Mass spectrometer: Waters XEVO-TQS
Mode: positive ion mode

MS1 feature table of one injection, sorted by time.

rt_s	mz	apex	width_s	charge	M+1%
217	110.691	4.4e6	16	-	-
217	198.999	3.5e6	104	-	-
217	117.928	2.9e6	163	-	-
217	148.538	2.7e6	24	-	-
217	102.238	2.7e6	10	-	-
217	101.661	2.6e6	14	-	-
217	223.140	2.5e6	18	-	-
217	238.701	2.1e6	18	-	-
217	134.322	2.0e6	14	-	-
219	111.716	3.6e6	24	-	-
219	112.292	3.6e6	20	-	-
219	112.676	2.4e6	41	-	-
219	218.786	1.9e6	20	-	-
219	280.642	1.7e6	12	-	-
221	130.864	1.3e7	12	-	-
221	131.056	1.3e7	14	-	-
221	131.248	1.2e7	8	-	-
221	131.120	1.2e7	16	-	-
221	130.928	1.1e7	12	-	-
221	130.800	1.1e7	14	-	-
221	130.992	1.0e7	39	-	-
221	130.736	8.4e6	10	-	-
221	130.608	7.1e6	10	-	-
221	131.376	6.8e6	39	-	-
221	130.672	6.0e6	31	-	-
221	101.917	3.1e6	80	-	-
221	129.199	2.8e6	120	-	-
221	234.795	2.5e6	16	-	-
221	125.869	2.5e6	27	-	-
221	292.551	2.1e6	16	-	-
221	223.012	2.0e6	29	-	-
223	199.127	4.3e6	210	-	-
223	126.061	3.4e6	20	-	-
223	128.622	2.6e6	45	-	-
223	207.132	1.9e6	10	-	-
223	171.784	1.9e6	29	-	-
225	111.972	3.2e6	20	-	-
225	113.253	2.4e6	39	-	-
225	181.518	2.1e6	8	-	-
227	128.046	5.8e6	16	-	-
227	127.982	5.5e6	18	-	-
227	111.139	4.7e6	22	-	-
227	216.929	4.3e6	22	-	-
227	160.577	3.3e6	92	-	-
227	198.871	3.0e6	71	-	-
227	235.627	2.8e6	41	-	-
227	112.804	2.5e6	31	-	-
227	216.865	2.3e6	43	-	-
227	133.809	1.9e6	27	-	-
229	177.355	3.4e6	145	-	-
229	125.805	2.3e6	18	-	-
229	101.085	2.1e6	61	-	-
229	283.267	2.0e6	20	-	-
229	282.883	2.0e6	16	-	-
231	130.543	4.9e6	39	-	-
231	195.349	3.0e6	69	-	-
231	126.317	2.4e6	22	-	-
231	233.514	2.0e6	16	-	-
231	170.567	1.8e6	24	-	-
233	131.184	9.7e6	18	-	-
233	130.928	8.2e6	20	-	-
233	177.547	3.1e6	63	-	-
233	157.760	2.7e6	12	-	-
233	102.046	2.7e6	24	-	-
233	183.246	2.7e6	16	-	-
233	102.302	2.6e6	24	-	-
233	194.645	2.6e6	55	-	-
233	100.765	2.5e6	53	-	-
233	101.853	2.3e6	27	-	-
233	194.453	2.1e6	16	-	-
233	233.834	1.8e6	20	-	-
236	182.286	2.1e7	10	-	-
236	181.902	2.0e7	10	-	-
236	182.222	1.9e7	12	-	-
236	182.030	1.9e7	12	-	-
236	182.158	1.9e7	10	-	-
236	182.414	1.7e7	10	-	-
236	181.838	1.7e7	14	-	-
236	182.350	1.6e7	12	-	-
236	181.710	1.4e7	10	-	-
236	182.478	1.2e7	10	-	-
236	182.542	1.1e7	10	-	-
236	181.646	8.8e6	14	-	-
236	182.606	6.4e6	10	-	-
236	182.670	3.9e6	16	-	-
236	182.990	3.1e6	10	-	-
236	183.311	3.0e6	16	-	-
236	183.182	3.0e6	18	-	-
236	178.636	3.0e6	65	-	-
236	199.384	2.9e6	57	-	-
236	113.765	2.8e6	82	-	-
236	224.421	2.8e6	31	-	-
236	183.439	2.8e6	8	-	-
236	153.213	2.3e6	18	-	-
236	179.340	2.0e6	18	-	-
238	181.966	2.1e7	10	-	-
238	181.774	1.7e7	10	-	-
238	182.094	1.7e7	14	-	-
238	110.883	7.4e6	27	-	-
238	110.819	7.4e6	37	-	-
238	110.947	6.9e6	35	-	-
238	111.075	6.4e6	37	-	-
238	110.755	5.6e6	37	-	-
238	110.627	4.1e6	31	-	-
238	226.662	3.6e6	55	-	-
238	182.926	2.8e6	10	-	-
238	235.435	2.1e6	8	-	-
238	235.371	2.1e6	16	-	-
238	219.042	2.0e6	12	-	-
238	84.114	1.7e6	16	-	-
238	117.607	1.4e6	16	-	-
240	223.845	3.1e6	24	-	-
240	371.051	2.9e6	47	-	-
240	101.341	2.4e6	33	-	-
240	198.679	2.3e6	22	-	-
240	182.798	2.2e6	8	-	-
240	238.829	2.2e6	16	-	-
240	172.168	2.1e6	27	-	-
242	69.256	3.3e6	149	-	-
242	128.558	2.4e6	12	-	-
242	148.602	2.3e6	31	-	-
242	178.956	2.2e6	55	-	-
242	158.080	2.1e6	33	-	-
244	131.440	3.5e6	39	-	-
244	239.021	2.3e6	71	-	-
244	171.976	1.8e6	12	-	-
246	69.320	2.5e6	35	-	-
246	183.118	2.2e6	27	-	-
248	100.829	2.5e6	100	-	-
248	171.528	2.2e6	51	-	-
248	223.012	1.7e6	12	-	-
250	111.844	3.6e6	14	-	-
250	112.036	3.3e6	39	-	-
250	149.307	3.2e6	45	-	-
250	281.154	3.0e6	12	-	-
250	150.844	2.3e6	14	-	-
250	181.518	2.1e6	29	-	-
252	149.051	2.9e6	90	-	-
252	102.110	2.5e6	45	-	-
252	223.140	2.3e6	18	-	-
252	249.138	2.0e6	20	-	-
254	100.701	2.7e6	43	-	-
254	150.459	2.0e6	12	-	-
256	100.893	2.3e6	106	-	-
258	128.750	3.2e6	112	-	-
258	179.148	3.0e6	61	-	-
258	150.395	2.2e6	12	-	-
258	207.196	1.7e6	14	-	-
260	282.819	2.4e6	14	-	-
260	138.804	2.1e6	10	-	-
260	194.389	2.1e6	24	-	-
262	344.287	3.3e6	18	-	-
262	194.773	3.0e6	90	-	-
262	112.740	2.2e6	16	-	-
262	114.405	1.8e6	14	-	-
264	131.056	5.2e6	18	-	-
264	112.868	2.8e6	20	-	-
264	73.547	2.7e6	14	-	-
264	100.765	2.6e6	14	-	-
264	134.194	2.6e6	18	-	-
264	179.340	2.3e6	24	-	-
264	283.267	2.2e6	18	-	-
264	234.859	1.9e6	27	-	-
264	129.327	1.8e6	18	-	-
266	101.277	2.7e6	82	-	-
266	283.139	2.5e6	22	-	-
266	177.419	2.4e6	14	-	-
268	129.967	2.2e6	8	-	-
268	239.277	1.9e6	43	-	-
268	223.653	1.8e6	24	-	-
270	131.120	5.8e6	14	-	-
270	131.248	5.7e6	14	-	-
270	68.680	3.8e6	53	-	-
270	113.829	3.8e6	75	-	-
270	195.349	3.4e6	22	-	-
270	149.243	2.7e6	22	-	-
270	239.149	2.5e6	37	-	-
270	171.848	2.1e6	10	-	-
272	153.021	3.7e6	22	-	-
272	238.765	2.8e6	31	-	-
272	88.405	2.5e6	12	-	-
272	101.341	2.3e6	22	-	-
272	153.213	2.3e6	18	-	-
274	235.051	2.6e6	16	-	-
276	149.819	3.7e6	35	-	-
276	453.068	2.8e6	20	-	-
276	128.622	2.6e6	10	-	-
278	381.552	3.6e6	37	-	-
278	381.423	3.5e6	24	-	-
278	179.212	3.1e6	65	-	-
278	217.313	3.0e6	29	-	-
278	178.764	2.8e6	20	-	-
278	283.331	2.6e6	18	-	-
278	134.066	2.5e6	27	-	-
278	133.938	2.3e6	41	-	-
280	380.975	4.7e6	31	-	-
280	380.847	3.6e6	39	-	-
280	181.582	3.3e6	73	-	-
280	221.604	2.3e6	41	-	-
282	381.039	7.3e6	8	-	-
282	381.295	6.2e6	20	-	-
282	381.231	5.8e6	33	-	-
282	381.103	5.5e6	20	-	-
282	381.359	4.9e6	31	-	-
282	371.179	4.8e6	57	-	-
282	381.167	4.8e6	39	-	-
282	380.911	4.3e6	20	-	-
282	381.487	4.1e6	31	-	-
282	113.061	3.3e6	18	-	-
282	194.453	3.1e6	16	-	-
282	69.256	2.8e6	24	-	-
282	392.884	2.8e6	22	-	-
282	393.653	2.4e6	22	-	-
282	282.755	2.3e6	22	-	-
284	160.962	7.7e6	59	-	-
284	160.834	7.7e6	10	-	-
284	161.154	7.1e6	10	-	-
284	161.218	6.9e6	22	-	-
284	216.993	4.6e6	24	-	-
284	222.372	4.2e6	163	-	-
284	160.577	4.0e6	45	-	-
284	216.737	3.7e6	43	-	-
284	117.800	3.1e6	112	-	-
284	146.041	2.9e6	49	-	-
284	216.673	2.8e6	29	-	-
284	338.141	2.4e6	14	-	-
284	221.027	2.4e6	24	-	-
284	283.395	2.4e6	33	-	-
287	161.090	6.6e6	10	-	-
287	166.149	3.2e6	12	-	-
287	165.893	3.0e6	10	-	-
287	161.410	2.9e6	84	-	-
287	453.004	2.4e6	20	-	-
287	280.770	2.3e6	29	-	-
289	371.307	6.6e6	55	-	-
289	371.435	5.2e6	59	-	-
289	371.499	4.9e6	45	-	-
289	69.000	4.4e6	75	-	-
289	221.732	4.2e6	63	-	-
289	128.942	3.9e6	55	-	-
289	371.755	2.8e6	16	-	-
289	223.781	2.6e6	27	-	-
289	281.026	2.4e6	29	-	-
289	207.324	2.1e6	16	-	-
291	311.120	4.7e6	20	-	-
291	292.680	3.9e6	59	-	-
291	118.248	3.4e6	31	-	-
291	178.572	3.3e6	51	-	-
291	101.213	2.7e6	31	-	-
291	237.356	2.7e6	16	-	-
291	129.263	2.3e6	12	-	-
291	236.844	2.2e6	12	-	-
293	371.563	4.5e6	55	-	-
293	311.056	4.1e6	18	-	-
293	237.228	3.5e6	43	-	-
293	128.750	3.3e6	20	-	-
293	224.229	3.1e6	12	-	-
293	280.642	2.5e6	55	-	-
293	281.090	2.4e6	18	-	-
293	280.706	2.4e6	22	-	-
293	239.021	2.3e6	16	-	-
295	113.765	3.6e6	33	-	-
295	217.377	3.4e6	29	-	-
297	393.589	3.6e6	43	-	-
297	179.020	3.1e6	45	-	-
299	100.445	3.5e6	92	-	-
299	393.525	3.4e6	29	-	-
299	69.128	3.3e6	22	-	-
301	221.988	5.1e6	104	-	-
301	216.801	4.0e6	71	-	-
301	176.907	3.6e6	39	-	-
301	178.956	3.0e6	18	-	-
301	101.021	2.9e6	16	-	-
303	178.380	8.0e6	86	-	-
303	88.341	3.6e6	12	-	-
303	280.962	3.0e6	80	-	-
305	464.337	1.3e7	10	-	-
305	464.273	1.2e7	10	-	-
305	464.145	1.2e7	12	-	-
305	464.401	9.9e6	10	-	-
305	464.465	9.2e6	12	-	-
305	118.312	3.7e6	108	-	-
305	114.341	3.0e6	10	-	-
305	251.123	2.2e6	22	-	-
307	177.611	7.1e6	122	-	-
307	158.016	4.6e6	20	-	-
307	157.888	3.6e6	18	-	-
307	236.972	3.6e6	29	-	-
307	195.221	3.5e6	96	-	-
307	370.731	3.3e6	49	-	-
307	238.957	3.0e6	100	-	-
307	182.478	3.0e6	41	-	-
307	145.657	2.9e6	20	-	-
307	145.977	2.7e6	31	-	-
309	199.191	4.5e6	65	-	-
309	228.007	3.6e6	24	-	-
309	198.935	3.2e6	10	-	-
309	239.277	3.2e6	29	-	-
309	337.116	2.8e6	18	-	-
309	117.671	2.5e6	20	-	-
311	508.321	1.6e7	12	-	-
311	508.257	1.6e7	12	-	-
311	508.193	1.6e7	12	-	-
311	508.129	1.4e7	14	-	-
311	508.065	1.3e7	8	-	-
311	508.385	1.3e7	8	-	-
311	508.449	1.3e7	6	-	-
311	507.873	1.3e7	8	-	-
311	507.809	1.3e7	12	-	-
311	507.937	1.2e7	14	-	-
311	508.001	1.2e7	14	-	-
311	508.513	1.1e7	14	-	-
311	508.641	9.4e6	12	-	-
311	508.577	8.6e6	12	-	-
311	508.705	8.3e6	12	-	-
311	509.345	6.7e6	12	-	-
311	508.961	6.6e6	12	-	-
311	508.769	6.4e6	12	-	-
311	295.177	5.8e6	14	-	-
311	508.897	5.5e6	12	-	-
311	114.277	4.6e6	33	-	-
311	294.857	3.9e6	27	-	-
313	553.137	1.2e7	12	-	-
313	553.713	7.3e6	14	-	-
313	227.175	7.1e6	77	-	-
313	182.222	7.1e6	82	-	-
313	236.587	5.0e6	33	-	-
313	216.865	3.7e6	73	-	-
313	237.868	3.7e6	24	-	-
313	150.267	3.5e6	22	-	-
313	128.622	3.2e6	33	-	-
313	237.292	2.8e6	22	-	-
315	236.331	1.3e7	37	-	-
315	236.395	1.1e7	24	-	-
315	236.459	9.9e6	33	-	-
315	177.739	8.5e6	102	-	-
315	236.523	7.4e6	33	-	-
315	371.051	5.4e6	67	-	-
315	295.305	4.9e6	18	-	-
315	128.878	4.3e6	80	-	-
315	226.662	3.9e6	24	-	-
315	236.716	3.9e6	14	-	-
315	237.420	3.6e6	16	-	-
315	129.199	3.5e6	55	-	-
315	237.036	3.4e6	33	-	-
317	596.927	2.2e7	12	-	-
317	596.863	2.0e7	12	-	-
317	597.183	1.7e7	12	-	-
317	597.375	1.4e7	12	-	-
317	597.567	1.2e7	12	-	-
317	597.695	1.2e7	12	-	-
317	193.876	5.7e6	82	-	-
317	370.987	5.0e6	88	-	-
317	178.508	4.5e6	47	-	-
317	129.071	4.2e6	57	-	-
317	194.837	3.9e6	16	-	-
317	237.100	3.8e6	39	-	-
317	179.084	3.7e6	16	-	-
317	149.179	3.6e6	20	-	-
317	195.285	3.5e6	18	-	-
317	179.148	3.3e6	49	-	-
319	640.909	2.6e7	6	-	-
319	641.421	1.9e7	12	-	-
319	194.261	5.2e6	80	-	-
319	370.923	4.6e6	65	-	-
319	178.572	4.2e6	18	-	-
319	68.936	4.0e6	57	-	-
319	145.721	3.2e6	22	-	-
319	193.620	3.2e6	20	-	-
319	198.999	2.9e6	10	-	-
319	236.780	2.8e6	16	-	-
321	177.675	8.0e6	94	-	-
321	393.460	5.3e6	47	-	-
321	69.192	3.6e6	112	-	-
321	371.627	3.4e6	51	-	-
323	295.113	3.9e6	16	-	-
327	194.005	5.8e6	80	-	-
327	194.389	5.6e6	59	-	-
327	221.924	5.5e6	65	-	-
327	100.445	5.1e6	45	-	-
329	148.987	1.5e7	12	-	-
329	149.179	1.3e7	8	-	-
329	148.923	1.3e7	10	-	-
329	148.730	1.2e7	10	-	-
329	148.666	1.2e7	8	-	-
329	293.000	1.2e7	37	-	-
329	149.051	1.1e7	10	-	-
329	148.602	1.0e7	8	-	-
329	149.243	1.0e7	8	-	-
329	149.115	9.7e6	14	-	-
329	149.307	9.4e6	20	-	-
329	157.952	9.2e6	18	-	-
329	293.384	9.2e6	29	-	-
329	293.192	9.1e6	45	-	-
329	158.144	8.7e6	14	-	-
329	157.888	8.7e6	6	-	-
329	158.208	8.5e6	10	-	-
329	157.824	8.1e6	18	-	-
329	148.538	7.9e6	27	-	-
329	157.760	7.8e6	14	-	-
